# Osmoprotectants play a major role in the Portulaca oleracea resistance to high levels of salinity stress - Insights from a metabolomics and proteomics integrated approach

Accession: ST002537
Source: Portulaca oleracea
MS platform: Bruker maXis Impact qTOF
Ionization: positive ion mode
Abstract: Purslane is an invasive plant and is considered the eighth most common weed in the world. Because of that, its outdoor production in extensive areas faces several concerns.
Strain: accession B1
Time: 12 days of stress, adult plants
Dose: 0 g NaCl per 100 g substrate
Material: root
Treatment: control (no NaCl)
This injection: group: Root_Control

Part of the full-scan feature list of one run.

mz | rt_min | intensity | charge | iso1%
201.0 | 17.10 | 9.7e3 | - | -
202.0 | 17.10 | 3.1e3 | - | -
218.0 | 17.10 | 2.8e3 | - | -
95.5 | 17.11 | 6.1e3 | - | -
141.0 | 17.12 | 1.2e4 | - | -
178.0 | 17.12 | 3.2e3 | - | -
200.0 | 17.12 | 2.4e3 | - | -
78.0 | 17.12 | 2.1e4 | - | -
107.5 | 17.12 | 3.5e3 | - | -
95.0 | 17.13 | 4.0e3 | - | -
160.0 | 17.14 | 2.5e4 | - | -
87.0 | 17.15 | 1.5e5 | - | -
114.0 | 17.15 | 2.4e4 | - | -
159.0 | 17.15 | 1.1e4 | - | -
132.0 | 17.15 | 1.4e4 | - | -
83.0 | 17.15 | 4.8e3 | - | -
98.5 | 17.16 | 4.7e4 | - | -
159.0 | 17.16 | 1.3e4 | - | -
96.0 | 17.17 | 5.1e4 | - | -
142.0 | 17.17 | 4.3e4 | - | -
236.0 | 17.17 | 5.1e3 | - | -
204.0 | 17.17 | 2.7e3 | - | -
183.0 | 17.18 | 5.8e3 | - | -
219.0 | 17.18 | 4.2e3 | - | -
246.9 | 17.18 | 3.3e3 | - | -
172.0 | 17.18 | 2.4e3 | - | -
87.5 | 17.19 | 9.1e3 | - | -
86.0 | 17.19 | 9.0e3 | - | -
107.0 | 17.19 | 7.9e3 | - | -
264.9 | 17.20 | 3.9e3 | - | -
287.9 | 17.20 | 3.6e3 | - | -
94.0 | 17.20 | 3.0e3 | - | -
282.9 | 17.20 | 2.4e3 | - | -
96.5 | 17.20 | 4.1e3 | - | -
116.0 | 17.20 | 3.4e3 | - | -
295.9 | 17.20 | 2.6e3 | - | -
159.0 | 17.21 | 1.3e4 | - | -
177.0 | 17.21 | 8.9e3 | - | -
84.1 | 17.21 | 5.8e3 | - | -
305.9 | 17.21 | 4.1e3 | - | -
